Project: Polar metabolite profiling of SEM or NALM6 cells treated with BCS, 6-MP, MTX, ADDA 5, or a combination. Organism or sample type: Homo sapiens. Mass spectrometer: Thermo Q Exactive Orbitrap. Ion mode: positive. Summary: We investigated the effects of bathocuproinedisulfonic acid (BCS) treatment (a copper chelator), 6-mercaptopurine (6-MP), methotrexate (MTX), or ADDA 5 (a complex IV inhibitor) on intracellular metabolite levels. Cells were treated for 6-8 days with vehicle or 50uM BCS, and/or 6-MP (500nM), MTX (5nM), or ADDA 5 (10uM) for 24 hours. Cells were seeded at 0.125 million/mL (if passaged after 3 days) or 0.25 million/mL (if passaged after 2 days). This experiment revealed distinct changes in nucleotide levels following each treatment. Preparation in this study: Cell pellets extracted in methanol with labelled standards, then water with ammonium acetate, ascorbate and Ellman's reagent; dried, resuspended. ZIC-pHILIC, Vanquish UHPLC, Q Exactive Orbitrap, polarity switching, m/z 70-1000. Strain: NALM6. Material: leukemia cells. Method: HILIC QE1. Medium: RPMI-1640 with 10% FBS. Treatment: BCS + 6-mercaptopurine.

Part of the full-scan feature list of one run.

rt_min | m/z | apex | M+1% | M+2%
9.07 | 148.066 | 1.1e5 | - | -
9.07 | 202.180 | 1.1e5 | - | -
9.07 | 347.108 | 1.0e5 | - | -
9.07 | 378.102 | 1.0e5 | - | -
9.07 | 283.078 | 1.0e5 | - | -
9.07 | 537.191 | 9.4e4 | - | -
9.07 | 146.165 | 9.3e4 | - | -
9.10 | 294.081 | 6.4e5 | - | -
9.10 | 277.139 | 5.9e5 | - | -
9.10 | 235.092 | 3.0e5 | - | -
9.10 | 214.118 | 2.3e5 | - | -
9.10 | 216.050 | 2.1e5 | - | -
9.10 | 301.066 | 2.0e5 | - | -
9.10 | 166.015 | 2.0e5 | - | -
9.10 | 72.044 | 2.0e5 | - | -
9.10 | 365.069 | 1.9e5 | - | -
9.10 | 228.050 | 1.7e5 | - | -
9.10 | 365.118 | 1.5e5 | - | -
9.10 | 233.065 | 1.5e5 | - | -
9.10 | 427.087 | 1.5e5 | - | -
9.10 | 420.098 | 1.5e5 | - | -
9.10 | 103.039 | 1.4e5 | - | -
9.10 | 362.082 | 1.4e5 | - | -
9.10 | 410.073 | 1.3e5 | - | -
9.10 | 235.056 | 1.3e5 | - | -
9.10 | 215.055 | 1.3e5 | - | -
9.10 | 462.053 | 1.3e5 | - | -
9.10 | 154.061 | 1.3e5 | - | -
9.10 | 451.049 | 1.2e5 | - | -
9.10 | 300.082 | 1.2e5 | - | -
9.10 | 113.042 | 1.2e5 | - | -
9.10 | 176.055 | 1.1e5 | - | -
9.10 | 188.103 | 1.1e5 | - | -
9.10 | 364.087 | 1.1e5 | - | -
9.10 | 377.119 | 1.0e5 | - | -
9.10 | 148.054 | 1.0e5 | - | -
9.10 | 307.077 | 9.4e4 | - | -
9.13 | 174.997 | 1.1e5 | - | -
9.13 | 208.081 | 9.8e4 | - | -
9.13 | 282.082 | 8.4e4 | - | -
9.15 | 100.063 | 8.6e5 | - | -
9.15 | 131.034 | 8.4e5 | - | -
9.15 | 85.039 | 6.5e5 | - | -
9.15 | 234.060 | 2.6e5 | - | -
9.15 | 178.108 | 1.8e5 | - | -
9.15 | 212.055 | 1.6e5 | - | -
9.15 | 289.066 | 1.1e5 | - | -
9.15 | 150.026 | 6.5e4 | - | -
9.18 | 252.071 | 2.3e5 | - | -
9.18 | 225.039 | 1.0e5 | - | -
9.18 | 169.060 | 9.4e4 | - | -
9.21 | 233.026 | 3.1e5 | - | -
9.21 | 240.050 | 2.9e5 | - | -
9.21 | 254.086 | 2.4e5 | - | -
9.21 | 182.044 | 1.1e5 | - | -
9.21 | 252.107 | 7.7e4 | - | -
9.21 | 190.107 | 7.6e4 | - | -
9.21 | 112.076 | 7.4e4 | - | -
9.23 | 230.065 | 9.3e5 | 11 | -
9.23 | 386.119 | 8.8e5 | 16 | -
9.23 | 142.026 | 8.1e5 | - | -
9.23 | 266.087 | 8.0e5 | - | -
9.23 | 197.092 | 7.9e5 | - | -
9.23 | 177.087 | 7.5e5 | - | -
9.23 | 351.043 | 6.7e5 | 11 | -
9.23 | 332.061 | 6.4e5 | - | -
9.23 | 173.055 | 5.1e5 | - | -
9.23 | 248.124 | 4.7e5 | - | -
9.23 | 460.203 | 4.6e5 | 31 | -
9.23 | 174.039 | 4.6e5 | - | -
9.23 | 177.065 | 4.4e5 | - | -
9.23 | 265.103 | 4.3e5 | - | -
9.23 | 354.102 | 4.3e5 | - | -
9.23 | 276.071 | 4.2e5 | - | -
9.23 | 289.102 | 4.1e5 | - | -
9.23 | 195.076 | 4.0e5 | - | -
9.23 | 215.102 | 3.8e5 | - | -
9.23 | 268.102 | 3.6e5 | - | -
9.23 | 221.076 | 3.6e5 | - | -
9.23 | 324.092 | 3.4e5 | - | -
9.23 | 308.097 | 3.2e5 | - | -
9.23 | 238.092 | 3.2e5 | - | -
9.23 | 721.506 | 3.1e5 | 43 | -
9.23 | 368.082 | 3.0e5 | - | -
9.23 | 396.199 | 2.3e5 | - | -
9.23 | 171.040 | 2.1e5 | - | -
9.23 | 328.109 | 2.1e5 | - | -
9.23 | 403.118 | 2.1e5 | - | -
9.23 | 233.076 | 2.1e5 | - | -
9.23 | 361.086 | 2.0e5 | - | -
9.23 | 178.122 | 1.9e5 | - | -
9.23 | 290.086 | 1.8e5 | - | -
9.23 | 262.103 | 1.6e5 | - | -
9.23 | 433.108 | 1.6e5 | - | -
9.23 | 305.050 | 1.5e5 | - | -
9.23 | 267.083 | 1.5e5 | - | -
9.23 | 267.060 | 1.5e5 | - | -
9.23 | 188.055 | 1.5e5 | - | -
9.23 | 362.156 | 1.4e5 | - | -
9.23 | 317.097 | 1.4e5 | - | -
9.23 | 404.130 | 1.4e5 | - | -
9.23 | 262.092 | 1.4e5 | - | -
9.23 | 164.008 | 1.4e5 | - | -
9.23 | 431.093 | 1.3e5 | - | -
9.23 | 415.119 | 1.3e5 | - | -
9.23 | 124.076 | 1.3e5 | - | -
9.23 | 426.124 | 1.3e5 | - | -
9.23 | 215.066 | 1.2e5 | - | -
9.23 | 338.157 | 1.2e5 | - | -
9.23 | 353.107 | 1.2e5 | - | -
9.23 | 286.139 | 1.1e5 | - | -
9.23 | 209.076 | 1.1e5 | - | -
9.23 | 380.118 | 9.6e4 | - | -
9.23 | 147.028 | 9.6e4 | - | -
9.23 | 249.071 | 9.4e4 | - | -
9.23 | 223.071 | 8.1e4 | - | -
9.23 | 181.097 | 8.1e4 | - | -
9.23 | 356.167 | 7.9e4 | - | -
9.23 | 221.055 | 7.4e4 | - | -
9.26 | 295.113 | 9.6e5 | - | -
9.26 | 322.076 | 9.1e5 | 11 | -
9.26 | 83.060 | 7.7e5 | - | -
9.26 | 260.076 | 7.0e5 | - | -
9.26 | 303.082 | 6.2e5 | - | -
9.26 | 285.071 | 6.1e5 | - | -
9.26 | 402.087 | 6.0e5 | - | -
9.26 | 390.064 | 4.7e5 | - | -
9.26 | 158.044 | 4.1e5 | - | -
9.26 | 340.087 | 4.0e5 | - | -
9.26 | 242.065 | 3.9e5 | - | -
9.26 | 168.029 | 3.7e5 | - | -
9.26 | 224.076 | 3.4e5 | - | -
9.26 | 164.055 | 3.4e5 | - | -
9.26 | 206.066 | 3.3e5 | - | -
9.26 | 349.054 | 3.3e5 | - | -
9.26 | 407.043 | 3.2e5 | - | -
9.26 | 236.076 | 3.1e5 | - | -
9.26 | 366.066 | 2.9e5 | - | -
9.26 | 208.045 | 2.8e5 | - | -
9.26 | 251.087 | 2.6e5 | - | -
9.26 | 137.045 | 2.6e5 | - | -
9.26 | 273.071 | 2.5e5 | - | -
9.26 | 384.076 | 2.2e5 | - | -
9.26 | 318.080 | 2.0e5 | - | -
9.26 | 113.023 | 1.8e5 | - | -
9.26 | 289.055 | 1.6e5 | - | -
9.26 | 224.055 | 1.5e5 | - | -
9.26 | 408.113 | 1.5e5 | - | -
9.26 | 361.124 | 1.4e5 | - | -
9.26 | 344.058 | 1.3e5 | - | -
9.26 | 387.064 | 1.2e5 | - | -
9.26 | 189.050 | 1.2e5 | - | -
9.26 | 129.066 | 1.2e5 | - | -
9.26 | 449.090 | 1.1e5 | - | -
9.26 | 326.107 | 1.1e5 | - | -
9.26 | 223.092 | 1.1e5 | - | -
9.26 | 141.018 | 1.0e5 | - | -
9.26 | 292.066 | 1.0e5 | - | -
9.26 | 429.125 | 9.6e4 | - | -
9.26 | 227.066 | 9.2e4 | - | -
9.26 | 219.056 | 8.5e4 | - | -
9.26 | 286.055 | 8.3e4 | - | -
9.29 | 186.039 | 1.9e5 | - | -
9.29 | 103.058 | 1.2e5 | - | -
9.29 | 174.127 | 9.3e4 | - | -
9.34 | 317.061 | 1.2e5 | - | -
9.34 | 167.092 | 9.3e4 | - | -
9.34 | 199.144 | 7.4e4 | - | -
9.37 | 231.011 | 6.2e5 | - | -
9.37 | 213.048 | 4.5e5 | - | -
9.37 | 363.054 | 2.1e5 | - | -
9.37 | 335.108 | 2.0e5 | - | -
9.37 | 444.079 | 2.0e5 | - | -
9.37 | 355.097 | 1.5e5 | - | -
9.37 | 518.125 | 9.9e4 | - | -
9.37 | 426.068 | 9.1e4 | - | -
9.37 | 113.034 | 8.9e4 | - | -
9.37 | 325.064 | 8.5e4 | - | -
9.40 | 337.087 | 8.8e5 | 14 | -
9.40 | 236.124 | 5.8e5 | - | -
9.40 | 367.098 | 5.4e5 | - | -
9.40 | 350.119 | 2.5e5 | - | -
9.40 | 451.119 | 1.9e5 | - | -
9.40 | 288.071 | 1.7e5 | - | -
9.40 | 356.129 | 1.4e5 | - | -
9.40 | 249.119 | 1.3e5 | - | -
9.40 | 206.044 | 6.6e4 | - | -
9.40 | 181.990 | 6.3e4 | - | -
9.42 | 123.079 | 2.2e5 | - | -
9.42 | 166.108 | 1.2e5 | - | -
9.42 | 149.082 | 9.7e4 | - | -
9.42 | 226.055 | 8.3e4 | - | -
9.42 | 135.101 | 6.8e4 | - | -
9.45 | 244.045 | 3.3e5 | - | -
9.45 | 239.139 | 1.0e5 | - | -
9.45 | 607.100 | 9.7e4 | - | -
9.45 | 381.171 | 8.0e4 | - | -
9.45 | 290.268 | 7.7e4 | - | -
9.45 | 360.054 | 7.6e4 | - | -
9.45 | 282.132 | 6.2e4 | - | -
9.48 | 139.123 | 7.1e5 | - | -
9.48 | 518.256 | 3.5e5 | - | -
9.48 | 448.120 | 2.3e5 | - | -
9.48 | 209.003 | 2.2e5 | - | -
9.48 | 345.056 | 2.0e5 | - | -
9.48 | 218.077 | 1.9e5 | - | -
9.48 | 386.162 | 1.5e5 | - | -
9.48 | 315.111 | 1.4e5 | - | -
9.48 | 314.134 | 1.2e5 | - | -
9.48 | 284.097 | 1.2e5 | - | -
9.48 | 370.167 | 1.2e5 | - | -
9.48 | 247.087 | 1.2e5 | - | -
9.48 | 390.102 | 1.1e5 | - | -
9.48 | 141.040 | 9.5e4 | - | -
9.48 | 385.087 | 9.2e4 | - | -
9.48 | 433.092 | 8.7e4 | - | -
9.48 | 160.097 | 8.7e4 | - | -
9.48 | 252.992 | 8.6e4 | - | -
9.48 | 138.091 | 8.6e4 | - | -
9.48 | 388.086 | 7.6e4 | - | -
9.48 | 348.092 | 7.5e4 | - | -
9.48 | 143.081 | 7.0e4 | - | -
9.48 | 393.113 | 6.5e4 | - | -
9.48 | 354.227 | 6.4e4 | - | -
9.50 | 100.112 | 4.2e5 | - | -
9.50 | 113.107 | 4.1e5 | - | -
9.50 | 377.082 | 1.6e5 | - | -
9.50 | 167.154 | 1.5e5 | - | -
9.50 | 201.050 | 1.2e5 | - | -
9.50 | 186.062 | 1.1e5 | - | -
9.50 | 228.232 | 9.8e4 | - | -
9.50 | 367.038 | 9.4e4 | - | -
9.50 | 203.062 | 8.5e4 | - | -
9.50 | 131.085 | 7.8e4 | - | -
9.50 | 200.066 | 7.7e4 | - | -
9.50 | 335.097 | 7.6e4 | - | -
9.50 | 248.087 | 7.6e4 | - | -
9.50 | 72.081 | 7.2e4 | - | -
9.50 | 172.133 | 6.7e4 | - | -
9.50 | 376.086 | 6.5e4 | - | -
9.50 | 133.079 | 6.4e4 | - | -
9.50 | 262.092 | 6.2e4 | - | -
9.50 | 183.040 | 5.7e4 | - | -
9.53 | 339.103 | 9.4e5 | 10 | -
9.53 | 172.024 | 4.0e5 | - | -
9.53 | 371.129 | 3.1e5 | - | -
9.53 | 264.071 | 3.0e5 | - | -
9.53 | 357.055 | 1.8e5 | - | -
9.53 | 310.076 | 1.7e5 | - | -
9.53 | 332.108 | 1.5e5 | - | -
9.53 | 283.019 | 1.1e5 | - | -
9.53 | 410.374 | 1.0e5 | - | -
9.53 | 198.149 | 7.5e4 | - | -
9.53 | 150.127 | 7.4e4 | - | -
9.53 | 393.290 | 7.2e4 | - | -
9.56 | 364.098 | 7.4e5 | 17 | -
9.56 | 280.066 | 2.3e5 | - | -
9.56 | 220.092 | 1.2e5 | - | -
9.56 | 182.165 | 1.2e5 | - | -
9.56 | 519.259 | 1.1e5 | - | -
9.56 | 262.056 | 1.0e5 | - | -
9.56 | 243.026 | 9.7e4 | - | -
9.56 | 403.098 | 8.3e4 | - | -
9.56 | 428.384 | 8.1e4 | - | -
9.56 | 548.228 | 7.0e4 | - | -
9.56 | 150.026 | 7.0e4 | - | -
9.56 | 198.095 | 6.7e4 | - | -
9.56 | 172.141 | 6.3e4 | - | -
9.59 | 319.077 | 4.9e5 | - | -
9.59 | 159.157 | 1.6e5 | - | -
9.59 | 147.091 | 7.6e4 | - | -
9.59 | 412.389 | 7.0e4 | - | -
9.61 | 306.082 | 2.0e5 | - | -
9.61 | 386.080 | 1.4e5 | - | -
9.61 | 202.108 | 6.2e4 | - | -
9.61 | 102.091 | 6.0e4 | - | -
9.64 | 295.077 | 2.1e5 | - | -
9.64 | 126.066 | 7.3e4 | - | -
9.64 | 595.202 | 6.4e4 | - | -
9.67 | 124.082 | 5.4e5 | - | -
9.67 | 124.083 | 4.8e5 | - | -
9.67 | 289.066 | 1.3e5 | - | -
9.67 | 161.071 | 6.6e4 | - | -
9.67 | 309.092 | 5.1e4 | - | -
9.67 | 100.082 | 5.1e4 | - | -
9.67 | 182.092 | 5.1e4 | - | -
9.69 | 447.067 | 3.6e5 | - | -
9.69 | 324.059 | 2.5e5 | - | -
9.69 | 412.098 | 9.4e4 | - | -
9.69 | 391.036 | 7.7e4 | - | -
9.69 | 279.082 | 7.5e4 | - | -
9.69 | 95.060 | 6.7e4 | - | -
9.69 | 452.246 | 4.3e4 | - | -
9.72 | 124.125 | 1.6e5 | - | -
9.72 | 125.092 | 1.0e5 | - | -
9.72 | 150.997 | 6.8e4 | - | -
9.72 | 495.109 | 6.3e4 | - | -
9.75 | 135.080 | 9.1e4 | - | -
9.75 | 205.082 | 7.9e4 | - | -
9.75 | 447.135 | 7.8e4 | - | -
9.75 | 478.062 | 7.3e4 | - | -
9.75 | 250.055 | 6.3e4 | - | -
9.75 | 132.077 | 4.4e4 | - | -
9.78 | 430.108 | 2.0e5 | - | -
9.78 | 385.027 | 1.7e5 | - | -
9.78 | 389.130 | 7.8e4 | - | -
9.78 | 210.039 | 6.6e4 | - | -
9.78 | 176.082 | 6.1e4 | - | -
9.78 | 270.148 | 5.8e4 | - | -
9.78 | 178.071 | 5.7e4 | - | -
9.78 | 330.065 | 5.7e4 | - | -
9.78 | 158.165 | 4.6e4 | - | -
9.80 | 489.084 | 5.7e5 | 21 | 13
9.80 | 230.113 | 4.7e5 | - | -
9.80 | 484.129 | 3.6e5 | - | -
9.80 | 206.113 | 2.7e5 | - | -
9.80 | 318.093 | 2.6e5 | - | -
9.80 | 230.027 | 1.9e5 | - | -
9.80 | 323.080 | 9.5e4 | - | -
9.80 | 393.102 | 5.8e4 | - | -
9.80 | 209.055 | 5.0e4 | - | -
9.83 | 362.069 | 4.3e5 | - | -
9.83 | 228.050 | 2.7e5 | - | -
9.83 | 273.037 | 1.3e5 | - | -
9.83 | 467.101 | 9.1e4 | - | -
9.83 | 176.139 | 7.4e4 | - | -
9.83 | 363.103 | 6.9e4 | - | -
9.83 | 156.990 | 5.1e4 | - | -
9.83 | 157.080 | 5.1e4 | - | -
9.86 | 503.230 | 7.0e4 | - | -
9.86 | 449.090 | 6.8e4 | - | -
9.88 | 322.076 | 7.3e5 | - | -
9.88 | 346.087 | 2.8e5 | - | -
9.88 | 212.212 | 6.1e4 | - | -
9.88 | 301.066 | 5.7e4 | - | -
9.88 | 237.196 | 4.9e4 | - | -
9.91 | 125.084 | 8.0e5 | - | -
9.91 | 124.082 | 5.1e5 | - | -
9.91 | 261.071 | 4.5e5 | - | -
9.91 | 346.124 | 4.4e5 | 16 | -
9.91 | 295.056 | 6.3e4 | - | -
9.91 | 340.105 | 5.3e4 | - | -
9.94 | 313.066 | 9.5e5 | - | -
9.94 | 389.080 | 7.1e5 | 13 | -
9.94 | 349.087 | 5.7e5 | 15 | -
9.94 | 229.045 | 2.1e5 | - | -
9.94 | 161.055 | 5.5e4 | - | -
9.94 | 786.598 | 5.4e4 | - | -
9.94 | 405.053 | 5.3e4 | - | -
9.96 | 597.999 | 4.2e5 | 23 | 15
9.96 | 391.097 | 3.7e5 | 17 | -
9.96 | 410.122 | 8.8e4 | - | -
9.96 | 376.098 | 8.6e4 | - | -
9.96 | 253.045 | 6.9e4 | - | -
9.96 | 222.060 | 6.9e4 | - | -
9.96 | 332.080 | 6.7e4 | - | -
9.96 | 160.108 | 5.4e4 | - | -
9.99 | 304.066 | 7.1e5 | 10 | -
9.99 | 340.114 | 5.6e4 | - | -
9.99 | 297.100 | 5.4e4 | - | -
9.99 | 403.098 | 5.1e4 | - | -
9.99 | 411.124 | 4.7e4 | - | -
10.02 | 314.070 | 1.4e5 | - | -
10.02 | 458.022 | 1.2e5 | - | -
10.02 | 480.989 | 9.2e4 | - | -
10.02 | 338.090 | 8.1e4 | - | -
10.02 | 346.076 | 6.5e4 | - | -
10.02 | 436.107 | 6.4e4 | - | -
10.05 | 447.018 | 1.7e5 | - | -
10.05 | 282.081 | 1.4e5 | - | -
10.05 | 589.043 | 1.2e5 | - | -
10.05 | 408.113 | 7.6e4 | - | -
10.05 | 286.055 | 7.6e4 | - | -
10.05 | 102.091 | 6.6e4 | - | -
10.05 | 342.043 | 6.5e4 | - | -
10.05 | 358.086 | 6.5e4 | - | -
10.05 | 268.967 | 6.1e4 | - | -
10.05 | 90.091 | 6.0e4 | - | -
10.05 | 469.000 | 5.6e4 | - | -
10.05 | 348.092 | 5.3e4 | - | -
10.07 | 405.009 | 7.4e5 | 9 | -
10.07 | 291.129 | 6.3e5 | 11 | -
10.07 | 231.011 | 5.4e5 | - | -
10.07 | 442.063 | 5.2e5 | 14 | -
10.07 | 336.103 | 4.2e5 | - | -
10.07 | 252.993 | 3.5e5 | - | -
10.07 | 277.066 | 3.5e5 | - | -
10.07 | 330.045 | 2.4e5 | - | -
10.07 | 226.055 | 2.1e5 | - | -
10.07 | 352.087 | 1.2e5 | - | -
10.07 | 441.066 | 1.2e5 | - | -
10.07 | 180.050 | 9.4e4 | - | -
10.07 | 470.114 | 8.9e4 | - | -
10.07 | 454.998 | 7.1e4 | - | -
10.07 | 197.055 | 6.8e4 | - | -
10.07 | 376.087 | 6.7e4 | - | -
10.07 | 289.055 | 6.5e4 | - | -
10.07 | 381.171 | 5.8e4 | - | -
10.07 | 481.129 | 5.8e4 | - | -
10.07 | 312.126 | 5.4e4 | - | -
